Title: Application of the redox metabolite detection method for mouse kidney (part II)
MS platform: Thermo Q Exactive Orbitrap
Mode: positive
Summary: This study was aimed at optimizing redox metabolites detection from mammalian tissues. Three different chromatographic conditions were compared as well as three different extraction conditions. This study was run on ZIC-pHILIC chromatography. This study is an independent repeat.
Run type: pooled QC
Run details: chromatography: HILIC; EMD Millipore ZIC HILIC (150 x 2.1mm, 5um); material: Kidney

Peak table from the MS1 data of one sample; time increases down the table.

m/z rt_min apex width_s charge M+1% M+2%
537.195 8.92 8.4e5 15 - - -
523.199 8.92 5.6e5 7 - - -
87.079 8.92 3.9e5 10 - - -
822.809 8.94 1.1e6 9 - - -
258.144 8.94 9.6e5 12 - - -
350.181 8.96 8.0e5 17 - - -
71.072 8.99 6.1e5 20 - - -
479.140 8.99 5.7e5 6 - - -
91.769 8.99 3.3e5 26 - - -
127.020 9.01 7.7e5 22 - - -
72.056 9.01 6.6e5 12 - - -
132.069 9.04 9.9e5 19 - - -
633.153 9.04 8.0e5 9 - - -
166.062 9.06 7.5e5 17 - - -
186.106 9.08 8.9e5 17 - - -
258.039 9.11 8.3e5 14 - - -
503.061 9.13 6.2e5 10 - - -
848.127 9.13 5.4e5 13 - - -
552.083 9.13 5.3e5 6 - - -
378.047 9.16 3.6e5 9 - - -
751.095 9.18 7.3e5 13 - - -
378.084 9.18 5.1e5 13 - - -
426.047 9.20 9.8e5 9 - - -
523.048 9.20 9.2e5 12 - - -
101.071 9.20 8.6e5 7 - - -
398.033 9.23 7.8e5 17 - - -
582.591 9.23 6.8e5 9 - - -
235.041 9.23 6.0e5 9 - - -
298.039 9.23 3.1e5 12 - - -
217.129 9.23 2.3e5 9 - - -
345.078 9.25 1.0e6 13 - - -
773.076 9.25 8.9e5 13 - - -
645.098 9.25 6.1e5 9 2 50 -
469.070 9.25 4.2e5 12 - - -
363.087 9.25 2.5e5 6 - - -
129.021 9.25 1.9e5 7 - - -
914.145 9.28 8.9e5 12 - - -
97.991 9.28 7.0e5 6 - - -
139.123 9.28 4.9e5 118 - - -
102.128 9.28 4.3e5 61 - - -
210.061 9.28 3.6e5 21 - - -
370.136 9.28 3.2e5 4 - - -
112.023 9.28 3.0e5 7 - - -
124.087 9.28 2.8e5 7 - - -
125.071 9.28 2.2e5 6 - - -
822.810 9.28 2.0e5 24 - - -
123.040 9.28 1.9e5 44 - - -
126.091 9.28 1.9e5 12 - - -
424.570 9.28 1.8e5 10 - - -
395.069 9.30 7.6e5 9 - - -
822.560 9.30 3.5e5 15 - - -
379.238 9.30 3.1e5 223 - - -
336.119 9.30 2.9e5 12 - - -
204.044 9.30 2.8e5 32 - - -
195.123 9.30 2.2e5 24 - - -
761.985 9.30 1.5e5 7 - - -
315.075 9.30 1.5e5 13 - - -
236.222 9.30 1.4e5 12 - - -
190.071 9.33 8.6e5 13 - - -
130.055 9.33 8.0e5 10 - - -
147.084 9.33 6.3e5 12 - - -
73.902 9.33 3.8e5 9 - - -
147.028 9.33 3.5e5 15 - - -
177.123 9.33 3.2e5 19 - - -
97.028 9.33 3.0e5 6 - - -
147.067 9.33 2.9e5 10 - - -
664.139 9.33 2.5e5 12 - - -
130.010 9.33 2.2e5 12 - - -
465.106 9.33 2.1e5 4 - - -
189.087 9.33 1.6e5 13 - - -
147.063 9.33 1.5e5 9 - - -
190.107 9.35 5.5e5 37 - - -
332.331 9.35 3.2e5 31 - - -
301.114 9.35 3.2e5 12 - - -
200.164 9.35 1.7e5 97 - - -
87.055 9.35 1.7e5 15 - - -
263.087 9.35 1.6e5 13 - - -
225.123 9.37 4.0e5 12 - - -
131.047 9.37 3.9e5 9 - - -
543.071 9.37 3.4e5 16 - - -
524.058 9.37 3.4e5 12 - - -
272.171 9.37 3.2e5 16 - - -
116.034 9.37 2.2e5 12 - - -
467.042 9.37 2.1e5 10 - - -
675.107 9.37 1.7e5 6 - - -
146.045 9.37 1.7e5 25 - - -
939.777 9.37 1.5e5 13 - - -
768.089 9.37 1.4e5 9 - - -
560.079 9.37 1.4e5 10 - - -
690.112 9.37 1.2e5 6 - - -
686.099 9.40 9.4e5 12 - - -
291.155 9.40 4.0e5 22 - - -
811.113 9.40 3.5e5 9 1 31 -
267.097 9.40 3.5e5 15 - - -
276.155 9.40 3.3e5 16 - - -
188.176 9.40 2.9e5 35 - - -
384.548 9.40 2.4e5 10 - - -
737.614 9.40 2.4e5 10 - - -
888.815 9.40 2.3e5 35 - - -
460.194 9.40 2.2e5 9 - - -
